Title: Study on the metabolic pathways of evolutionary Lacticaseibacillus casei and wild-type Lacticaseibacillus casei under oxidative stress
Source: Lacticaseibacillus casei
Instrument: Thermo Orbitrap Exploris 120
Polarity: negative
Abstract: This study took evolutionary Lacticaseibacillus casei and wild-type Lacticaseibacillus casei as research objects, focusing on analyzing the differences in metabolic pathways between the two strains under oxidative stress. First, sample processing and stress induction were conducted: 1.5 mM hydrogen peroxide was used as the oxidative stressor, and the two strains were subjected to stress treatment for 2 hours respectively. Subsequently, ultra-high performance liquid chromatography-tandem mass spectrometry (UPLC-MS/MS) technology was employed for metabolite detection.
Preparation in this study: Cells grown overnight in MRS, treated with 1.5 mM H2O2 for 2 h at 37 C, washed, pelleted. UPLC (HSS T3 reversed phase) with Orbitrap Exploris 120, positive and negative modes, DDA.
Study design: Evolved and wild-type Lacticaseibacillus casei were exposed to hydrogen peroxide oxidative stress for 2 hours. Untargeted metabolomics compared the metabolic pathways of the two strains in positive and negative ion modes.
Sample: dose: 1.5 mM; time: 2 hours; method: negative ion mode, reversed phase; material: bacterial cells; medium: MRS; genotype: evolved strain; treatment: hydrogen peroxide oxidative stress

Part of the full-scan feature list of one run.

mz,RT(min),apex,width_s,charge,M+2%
556.274,3.01,1.4e6,8,1,-
719.300,3.01,1.1e6,3,1,15
438.236,3.01,5.4e5,2,-,-
74.808,3.01,5.3e5,2,-,-
397.221,3.01,4.6e5,2,-,-
655.306,3.01,4.4e5,3,-,-
726.823,3.01,1.4e6,2,2,-
821.350,3.01,1.3e6,2,2,-
971.932,3.01,6.3e5,3,2,-
805.351,3.01,5.8e5,2,1,-
776.360,3.01,4.4e5,2,1,91
632.306,3.02,1.4e6,3,1,-
904.418,3.02,1.2e6,2,1,15
798.364,3.02,1.1e6,2,1,-
948.929,3.02,9.5e5,2,2,-
734.349,3.02,2.9e6,2,1,10
258.146,3.02,1.9e6,2,1,-
797.417,3.02,1.1e6,2,1,-
688.317,3.02,6.2e5,2,-,-
796.846,3.02,5.5e5,2,-,-
509.166,3.02,4.7e5,3,-,-
669.322,3.02,4.6e5,3,-,-
350.136,3.02,4.2e5,2,-,-
936.408,3.02,2.9e6,2,1,17
451.629,3.02,2.3e6,2,2,-
904.266,3.02,2.1e6,2,1,17
283.120,3.02,1.0e6,2,-,-
809.382,3.02,8.9e5,2,1,-
866.403,3.02,5.6e5,2,-,-
300.193,3.02,5.4e5,3,-,-
474.221,3.02,5.0e5,3,1,-
667.307,3.02,4.5e5,3,1,-
689.299,3.02,4.1e5,2,-,-
302.136,3.03,2.0e6,2,1,-
330.204,3.03,9.7e5,3,1,-
609.667,3.03,9.4e5,2,2,-
302.162,3.03,7.4e5,2,-,-
454.267,3.03,5.9e5,2,-,-
764.360,3.03,4.6e5,2,-,-
713.311,3.03,4.3e5,4,1,-
